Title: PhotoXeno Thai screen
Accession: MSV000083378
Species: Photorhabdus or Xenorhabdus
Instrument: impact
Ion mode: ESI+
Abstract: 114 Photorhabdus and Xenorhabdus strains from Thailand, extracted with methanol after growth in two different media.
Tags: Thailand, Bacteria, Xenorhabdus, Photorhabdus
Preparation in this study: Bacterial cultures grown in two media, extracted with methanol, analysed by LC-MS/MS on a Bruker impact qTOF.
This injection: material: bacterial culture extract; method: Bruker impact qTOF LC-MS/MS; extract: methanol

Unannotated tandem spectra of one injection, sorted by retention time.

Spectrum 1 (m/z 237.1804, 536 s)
mz: 95.0473 95.0847 100.9158 105.0692 107.0848 109.0641 109.0994 111.0435 111.0807 121.1003 122.0649 123.0823 125.0897 134.9971 135.0810 135.1152 137.0951 145.1010 149.0961 153.1287 163.1120 177.1624
abundance: 1726 9116 1726 5308 10000 4070 2876 2345 2522 5532 2080 2522 1726 1726 3850 6196 3186 2345 3496 2168 2124 2257

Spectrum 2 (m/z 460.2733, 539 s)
mz: 95.0857 98.9833 109.0993 117.0538 118.0562 129.1010 130.0860 131.0904 142.0252 147.1121 155.0105 173.0214 197.0207 199.1071 216.1345 234.1433 266.2473 297.2393 315.2533 377.2039 458.3576 460.2787
abundance: 984 3252 806 10000 2136 6562 9478 844 909 7271 7749 1978 3103 947 1350 3232 1012 1003 3420 806 6729 1631

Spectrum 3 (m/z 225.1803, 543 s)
mz: 95.0484 95.0845 97.0275 97.0638 105.0687 107.0483 107.0845 109.0639 109.1000 111.0431 112.0464 113.0588 121.0641 121.1005 125.0591 127.0745 139.0748 181.1218 183.1379 209.1535 210.1572 223.1694
abundance: 679 1642 530 1490 642 1356 1882 809 717 10000 713 3844 750 557 1684 711 676 471 797 9844 1419 1769

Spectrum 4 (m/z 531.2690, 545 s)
mz: 100.0746 110.0589 111.0427 114.1263 119.0844 119.1118 120.0878 122.0798 128.0696 129.0546 133.0645 135.0796 146.0806 154.1615 170.0811 171.0846 188.0912 189.0950 243.1006 263.1282 300.1069 317.2238
abundance: 327 601 923 296 10000 235 1730 523 3250 261 697 640 248 323 3865 475 2515 261 222 771 261 453

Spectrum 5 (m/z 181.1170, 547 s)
mz: 95.0476 95.0708 96.9401 97.9647 101.0016 101.9593 102.0030 105.0680 115.0538 116.0591 117.0545 118.0640 119.0837 120.0683 121.9431 126.9684 128.9366 138.0590 151.1221 152.0465 152.9652 168.1077
abundance: 3223 3289 1677 2147 10000 1477 1677 1343 6377 1812 1611 1477 2751 1879 1677 3154 1812 1611 1477 2686 1477 2617

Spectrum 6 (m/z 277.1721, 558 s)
mz: 105.0320 105.0711 115.0525 136.9311 142.0412 189.0704 190.0756 191.0856 192.0931 193.0971 197.1291 201.0438 202.0772 203.0859 204.0905 205.1001 206.1053 219.0809 220.0885 220.2389 221.0925 235.1113
abundance: 589 428 416 1017 527 788 565 6475 9053 775 434 254 1228 2966 1172 1656 267 782 10000 304 1011 887

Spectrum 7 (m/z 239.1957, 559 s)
mz: 95.0474 95.0845 97.0274 97.0638 105.0691 107.0842 109.0632 109.0999 111.0432 111.0795 112.0468 113.0586 121.0644 121.1000 125.0593 127.0738 137.0947 139.0743 197.1524 223.1690 224.1730 237.1847
abundance: 1359 2888 1016 2095 1224 2188 912 1210 10000 951 801 4681 705 915 2027 842 744 845 1098 6711 1409 1901

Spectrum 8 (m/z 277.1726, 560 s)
mz: 105.0321 107.0840 115.0541 129.0994 136.9303 143.0485 150.0548 191.0850 192.0932 193.0946 197.1301 197.1512 202.0770 203.0844 204.0941 205.1021 219.0795 220.0887 221.0926 231.0825 235.1147 277.1766
abundance: 750 432 777 514 1047 432 486 5034 9126 1061 399 629 1946 3325 1094 1649 540 10000 933 446 946 3872

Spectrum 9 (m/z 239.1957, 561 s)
mz: 95.0481 95.0844 97.0270 97.0637 105.0688 107.0844 109.0637 109.1002 111.0431 112.0471 113.0588 121.0640 121.1003 125.0591 127.0747 135.0796 137.0953 139.0749 197.1531 223.1690 224.1725 237.1848
abundance: 727 2103 702 1774 691 1600 751 1153 10000 666 4679 782 1088 1752 1051 582 506 673 621 9289 1247 1860

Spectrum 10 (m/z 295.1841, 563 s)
mz: 95.0832 106.9761 107.0839 111.0411 115.0534 115.9644 116.9671 121.0654 134.9522 139.0745 160.0276 192.0906 192.8906 203.0845 209.1565 220.0298 220.0875 239.2014 249.1843 251.0951 256.1057 274.1716
abundance: 2222 1945 2778 1666 4221 2778 1666 1888 1945 1666 1777 2111 2167 3279 1888 1888 1945 10000 3167 2389 1722 1722

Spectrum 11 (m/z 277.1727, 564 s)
mz: 105.0331 105.0689 115.0547 133.0652 142.0410 155.0595 178.0773 190.0771 191.0850 192.0938 193.0978 197.1273 197.1526 202.0764 203.0844 204.0932 205.0999 219.0788 220.0886 221.0898 235.1137 277.1767
abundance: 1471 647 1068 525 619 750 647 572 7056 9561 1547 1274 2708 2156 4067 1912 2474 740 10000 1613 1378 3196

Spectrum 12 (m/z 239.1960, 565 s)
mz: 95.0480 95.0844 97.0273 97.0636 105.0688 107.0845 109.0638 109.1001 111.0431 112.0471 113.0587 121.0642 121.1004 125.0590 127.0746 135.0799 137.0954 139.0749 197.1534 223.1692 224.1729 237.1848
abundance: 626 2362 842 1665 625 1824 645 1021 10000 671 4340 592 894 1764 861 434 570 665 777 9853 1398 1887

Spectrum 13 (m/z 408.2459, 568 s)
mz: 116.9672 117.0543 118.9214 154.0843 168.1030 175.0327 195.0118 221.1500 223.1720 237.0114 239.1993 239.2318 240.2038 241.0626 257.0429 277.1991 280.1070 300.2026 303.9908 338.9727 344.1503 405.2294
abundance: 1471 1274 1715 1274 1422 2354 1274 1814 1274 1422 10000 1323 2108 1863 1372 1274 2303 1372 1323 1372 1274 2059

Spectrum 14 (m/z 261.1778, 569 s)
mz: 95.0834 101.9468 105.0673 116.0586 117.0676 129.0706 132.0849 133.1002 137.0957 143.0881 155.0855 157.1007 159.0820 167.1098 181.1016 192.0943 217.1232 218.1237 220.0880 259.1687 259.1946 261.1778
abundance: 1483 2373 1567 2416 2119 3306 1440 2795 1991 1737 1907 1694 2966 1440 2500 2373 4280 2203 2034 10000 1483 1949

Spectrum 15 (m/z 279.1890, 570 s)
mz: 95.0833 105.0331 107.0843 115.0543 131.0502 149.0586 163.0749 191.0857 192.0932 193.0971 197.1535 198.1564 202.0781 203.0861 204.0917 205.1011 219.0791 220.0876 221.0900 231.0810 235.1148 239.2024
abundance: 621 535 419 665 383 672 759 4111 8721 1691 3525 911 1842 3721 1879 1272 787 10000 1473 412 571 470

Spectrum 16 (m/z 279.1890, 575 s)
mz: 142.0423 149.0588 155.0604 165.0703 178.0808 190.0782 191.0853 192.0929 193.0949 197.1533 198.1577 201.0466 202.0779 203.0853 204.0922 205.1013 219.0785 220.0882 221.0899 231.0811 235.1130 239.2030
abundance: 512 480 688 379 475 486 6191 8193 1558 4446 443 379 1638 3164 1857 1233 731 10000 1307 400 486 453

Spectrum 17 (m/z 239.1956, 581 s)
mz: 95.0480 95.0844 97.0273 97.0637 105.0691 107.0845 109.0638 109.1002 111.0431 112.0471 113.0588 121.0641 121.1005 123.0796 125.0591 127.0747 137.0956 139.0748 197.1537 223.1691 224.1727 237.1849
abundance: 618 2544 824 1648 629 1759 602 969 9728 682 4096 565 928 423 1668 770 532 661 892 10000 1478 2007

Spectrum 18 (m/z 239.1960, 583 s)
mz: 95.0481 95.0844 97.0274 97.0637 105.0690 107.0846 109.0638 109.1003 111.0432 112.0471 113.0588 121.0642 121.1005 123.0796 125.0591 127.0748 137.0957 139.0748 197.1536 223.1692 224.1726 237.1849
abundance: 563 2505 881 1605 598 1768 573 935 9811 631 4119 612 908 437 1711 791 589 638 967 10000 1429 1973

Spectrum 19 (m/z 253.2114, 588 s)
mz: 95.0478 95.0847 97.0266 97.0639 98.0335 105.0688 107.0833 109.0641 109.1001 111.0428 123.0808 125.0597 127.0755 135.0808 137.0965 141.0903 167.1070 209.1535 211.1697 212.1723 237.1855 251.1978
abundance: 855 3161 2377 2200 497 886 1226 3344 1088 2282 610 1987 666 641 1295 704 585 1062 10000 993 3507 710

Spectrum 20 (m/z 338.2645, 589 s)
mz: 95.0845 100.0736 101.0020 110.0600 111.0427 117.9594 121.0984 147.1123 171.1503 222.1865 234.1920 236.1979 238.2163 239.2007 240.2033 261.1814 262.1850 280.1927 292.2635 293.2669 336.2657 338.2684
abundance: 208 319 1312 306 208 425 257 279 208 412 266 590 350 1400 297 341 266 363 4348 425 222 10000

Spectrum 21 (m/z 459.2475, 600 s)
mz: 95.0846 120.9654 136.9306 145.9962 152.0355 164.0101 195.0030 225.1839 239.2027 285.2427 290.9322 299.2583 300.2631 321.2393 339.2501 401.2064 402.2086 417.1714 419.2173 420.2204 421.2224 435.1819
abundance: 145 1243 134 453 284 197 937 663 180 808 303 2727 358 156 300 967 219 418 10000 1682 164 287

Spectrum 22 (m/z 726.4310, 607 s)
mz: 175.0331 193.0457 198.0705 261.1856 366.2018 372.0901 455.0912 457.6638 574.3934 574.4704 574.5271 575.3963 575.4542 575.5133 576.4015 596.3751 596.4348 596.4910 597.3790 598.3762 618.8828 726.4387
abundance: 520 146 141 129 137 129 141 137 10000 453 137 3730 233 146 366 4937 287 191 1605 191 162 166

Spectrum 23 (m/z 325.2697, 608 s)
mz: 97.0984 107.0843 111.0438 123.1142 126.1013 134.9775 141.0235 151.0439 175.0338 188.0322 191.0103 199.1114 231.1470 234.1325 239.2012 240.2034 248.1536 278.2493 289.2154 295.6880 304.6729 307.2280
abundance: 864 1274 886 842 734 1188 713 1015 907 864 1577 907 778 821 10000 1620 799 972 1123 799 799 1123

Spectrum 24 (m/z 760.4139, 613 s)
mz: 175.0333 229.1532 261.1598 315.2204 326.2450 580.3761 587.4277 605.3684 608.3771 608.5074 608.5323 609.3814 609.4838 610.3804 611.3889 624.3520 630.3602 631.3632 632.3618 642.3231 687.3292 760.4195
abundance: 125 377 309 135 135 130 151 138 10000 161 182 3447 226 566 221 125 3132 1350 348 132 125 140

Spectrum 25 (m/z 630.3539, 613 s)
mz: 98.9827 120.0817 166.1628 185.1578 213.1613 233.1627 261.1576 281.2404 299.2550 300.2621 325.2724 374.2439 382.3175 384.6692 473.3083 587.3991 605.3710 605.8745 626.3552 626.4202 627.3575 630.3622
abundance: 1544 3577 1423 1992 4512 2725 2195 1870 1870 1464 3252 3943 1748 1586 1830 1464 2439 1951 4268 1586 3577 10000

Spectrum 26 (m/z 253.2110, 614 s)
mz: 95.0843 97.0254 97.0643 99.0433 107.0476 107.0835 109.1006 111.0433 111.0789 112.0459 113.0586 118.9214 121.0640 125.0599 127.0752 135.1154 136.9294 139.0743 211.1687 237.1843 238.1882 251.2015
abundance: 2165 751 1759 601 1390 1804 842 10000 954 1278 5020 691 849 1654 1105 699 1082 676 819 9513 2525 1886

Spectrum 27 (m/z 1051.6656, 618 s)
mz: 213.1590 261.1631 294.2853 325.2752 326.2844 374.2481 427.2273 448.2806 449.2806 454.2673 466.2910 467.2929 487.2312 488.2763 510.2625 515.2485 585.1236 586.3928 587.4340 608.3748 609.3807 635.1942
abundance: 1123 1160 1196 10000 1377 1414 1522 1884 1087 1014 6919 3586 1014 2573 1631 1087 1449 3115 1268 2428 1558 1414

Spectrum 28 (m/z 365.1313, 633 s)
mz: 109.1005 112.9913 116.9736 166.0558 167.0186 168.9724 188.9958 195.0626 205.9855 211.9437 243.0974 243.1336 260.0542 267.0526 281.0414 281.0964 301.1683 304.2293 320.2927 347.0734 363.2849 365.1359
abundance: 722 469 397 397 433 560 469 903 596 397 2220 578 397 451 614 505 433 541 975 578 505 10000

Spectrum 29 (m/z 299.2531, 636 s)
mz: 95.0843 97.1027 105.0296 107.0492 109.0998 130.9984 134.0691 136.9284 141.0518 154.9406 168.0643 192.0938 196.0689 210.1275 220.0863 228.9798 241.1116 260.1022 265.0168 285.1373 295.2562 299.2571
abundance: 6465 2195 2622 1586 4756 2500 1769 4390 1586 2134 1586 2317 2134 1951 2805 1647 1708 1708 1647 1830 1890 10000

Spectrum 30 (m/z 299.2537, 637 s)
mz: 95.0843 105.0686 109.1011 109.9486 120.0791 121.1001 127.0728 134.9548 136.9285 155.0628 162.9716 183.0467 192.0997 194.0900 204.0900 220.0913 221.0989 250.2155 253.1015 285.1401 295.2589 296.2383
abundance: 10000 4461 5536 2892 5536 3223 2976 2396 4049 2810 3305 2396 2396 2396 3801 2396 2396 2314 2728 3223 5040 4213

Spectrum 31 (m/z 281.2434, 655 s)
mz: 95.0482 95.0844 97.0275 99.0425 107.0830 109.0633 109.0999 111.0428 121.0126 191.0853 192.0932 193.0974 202.0778 203.0840 205.1008 209.1545 211.1695 220.0880 221.0924 225.1845 235.1140 281.2469
abundance: 246 721 534 334 268 654 485 355 373 1288 2095 252 382 627 220 223 553 2079 460 811 291 10000

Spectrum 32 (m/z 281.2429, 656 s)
mz: 95.0478 95.0846 97.0272 109.0647 109.0999 111.0430 119.0860 125.0593 149.0236 191.0857 192.0931 193.0980 202.0764 203.0847 204.0929 205.0993 211.1685 219.0815 220.0876 221.0904 225.1847 239.2000
abundance: 1315 3583 4204 1353 2143 1580 1060 1787 1066 4779 7564 1153 2094 3226 2112 1109 2197 1228 10000 1558 4086 1018

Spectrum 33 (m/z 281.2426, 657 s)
mz: 95.0475 95.0845 97.0273 107.0842 109.0638 109.1000 111.0436 125.0586 191.0853 192.0932 193.0972 202.0778 203.0842 204.0913 205.0988 211.1698 219.0791 220.0876 221.0919 223.1700 225.1856 239.1997
abundance: 1515 4023 4634 1334 2356 1848 1930 1766 5169 10000 1468 2041 2935 1637 1164 2498 1158 9937 2252 1298 4925 1474

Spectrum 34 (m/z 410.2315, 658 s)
mz: 128.1062 129.1091 160.0805 162.0952 168.0227 169.0336 183.0513 197.0265 211.0425 225.0578 238.0918 239.0741 240.0764 241.0747 249.0950 263.1097 267.1049 280.1712 308.1698 309.1524 326.1790 327.1794
abundance: 10000 1042 502 235 226 330 199 1511 206 255 199 4917 638 206 398 213 344 189 216 1522 2107 323

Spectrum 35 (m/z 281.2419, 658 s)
mz: 95.0838 97.0267 97.0636 97.0992 107.0846 109.0640 109.1008 111.0434 125.0595 137.0949 191.0847 192.0932 193.0959 202.0763 203.0852 205.1004 211.1685 220.0880 221.0936 223.1692 225.1847 239.2003
abundance: 3151 3819 893 1240 1576 1827 1844 1610 1314 922 4951 8740 1497 1269 3311 945 2099 10000 1730 1661 4706 1457

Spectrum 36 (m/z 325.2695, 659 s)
mz: 95.0845 97.1008 103.0512 107.0843 109.0989 117.0706 118.0794 121.0997 125.0242 130.9967 134.9790 135.1161 136.9287 136.9762 163.1421 184.2054 186.2212 187.2237 188.2287 203.0407 269.1013 325.2717
abundance: 609 952 406 837 710 508 419 393 432 622 533 977 444 406 470 1028 10000 1548 432 609 457 1523

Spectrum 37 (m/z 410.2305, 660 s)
mz: 128.1064 129.1101 160.0796 193.0302 194.0369 197.0267 211.0796 221.0641 239.0737 240.0787 241.0712 249.0956 267.1074 280.1725 284.1321 291.1401 308.1683 309.1516 310.1523 326.1789 327.1801 410.2353
abundance: 10000 884 477 244 248 1228 251 296 3613 792 314 355 344 274 303 322 610 1165 333 2260 522 736

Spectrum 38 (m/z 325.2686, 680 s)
mz: 95.0844 97.1005 98.1033 109.1007 117.0544 121.0984 135.1158 139.1111 175.0358 180.1381 181.1420 185.0100 186.2255 187.2247 260.1287 278.2487 279.2475 306.2430 307.2454 308.2486 312.1946 323.3418
abundance: 2023 831 859 886 831 1718 942 859 969 5625 942 1163 886 886 1995 4543 942 10000 2771 914 1025 942

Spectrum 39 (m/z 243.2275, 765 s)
mz: 95.0467 95.0838 96.0868 97.0995 98.0581 103.0743 105.0684 107.0851 111.0426 111.0802 117.0894 120.0793 121.0993 154.0754 157.0318 197.1533 223.1689 224.1729 237.1798 239.2001 240.2031 241.2033
abundance: 1356 2927 872 892 1783 1124 950 2190 2983 1356 1415 2888 2345 1744 795 1163 5254 1764 775 10000 3391 1666

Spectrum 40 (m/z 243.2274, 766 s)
mz: 95.0842 97.0627 98.0581 103.0523 103.0746 107.0843 109.1001 111.0432 112.0459 113.0598 117.0891 120.0806 121.0994 131.1092 175.0319 197.1539 223.1695 224.1698 237.1883 239.2004 240.2032 241.2072
abundance: 3801 2137 3184 2042 1853 3159 2661 3159 1045 1497 974 3301 1140 1235 1140 1663 2446 2399 855 10000 5083 1259

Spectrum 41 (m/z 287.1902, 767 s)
mz: 95.0852 96.0823 97.0993 103.0747 105.0692 109.0991 131.0004 156.9348 160.0316 180.0807 181.0859 182.0914 197.0949 198.0906 201.1857 218.0792 224.2375 237.8936 243.2315 244.2343 261.1388 284.2978
abundance: 2573 624 535 1287 497 1159 433 446 497 10000 1083 459 471 497 612 484 561 446 1936 497 917 522

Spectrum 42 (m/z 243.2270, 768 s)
mz: 95.0844 97.0281 97.0627 97.1007 98.0586 103.0755 107.0840 109.0990 111.0437 113.0574 120.0784 121.1005 125.0590 125.0957 153.0904 154.0711 197.1530 223.1701 224.1707 237.1870 239.2003 240.2047
abundance: 3467 1192 2384 1170 1523 2009 1126 1302 2759 1699 3445 1545 971 1214 1192 1501 1655 2384 1104 927 10000 3708

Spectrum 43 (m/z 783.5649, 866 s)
mz: 301.1413 393.2971 394.3009 395.3039 413.2661 414.2696 415.2723
abundance: 343 10000 2072 273 5190 1224 183

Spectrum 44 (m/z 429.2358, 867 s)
mz: 123.0430 144.9814 153.0218 156.1356 158.9650 159.9678 167.1065 175.0336 175.9776 182.8927 184.8885 226.9514 227.9579 266.1880 301.1436 311.2940 393.3037 393.3315 426.3237 427.2442 427.3020 429.2366
abundance: 1018 1527 873 836 10000 982 1600 3308 873 1782 873 8545 945 1091 1455 3818 1091 1564 1527 1018 909 1237

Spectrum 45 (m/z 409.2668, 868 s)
mz: 101.0916 109.1031 131.0006 135.0018 156.0272 171.0065 175.0329 183.9917 184.8882 189.0149 190.0156 251.9960 267.2989 301.1407 301.2085 302.1418 309.2198 319.1537 405.3087 406.2587 406.3620 407.2744
abundance: 236 312 270 675 245 1738 1611 236 658 3611 447 278 236 10000 253 641 245 380 312 304 321 228
